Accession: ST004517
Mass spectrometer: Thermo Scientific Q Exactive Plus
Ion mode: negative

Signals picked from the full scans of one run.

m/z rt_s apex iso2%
89.0244 23 1.1e6 -
289.9493 38 1.5e6 25
114.9887 39 4.8e6 13
158.9786 40 5.5e7 15
386.9395 40 1.4e7 41
500.9201 40 4.7e6 -
130.9837 40 4.4e6 13
501.9212 40 2.8e6 -
502.9179 40 2.7e6 27
472.9250 40 1.3e6 -
630.8777 40 1.2e6 -
272.9591 40 5.4e7 26
174.9562 40 1.9e7 1
288.9366 40 1.8e7 14
402.9169 40 1.1e7 27
516.8975 40 5.6e6 45
418.8946 40 2.8e6 14
532.8751 40 2.4e6 28
304.9143 40 2.3e6 -
244.9642 40 2.2e6 25
602.8830 40 1.2e6 58
373.0591 41 4.4e6 24
487.0395 41 1.5e6 -
389.0367 41 1.3e6 -
259.0787 42 1.5e7 -
469.2040 42 8.0e6 -
307.1513 42 4.4e6 -
161.0932 42 3.8e6 -
275.0565 42 2.8e6 -
261.0764 42 1.9e6 -
309.1669 42 1.3e6 -
349.1618 42 1.2e6 -
154.0623 43 4.0e7 -
145.0983 43 1.3e7 -
213.0859 43 2.9e6 -
173.1044 44 2.5e7 -
257.0660 44 8.8e6 -
112.9857 44 8.5e6 -
96.9601 44 4.8e6 -
229.0598 44 4.4e6 -
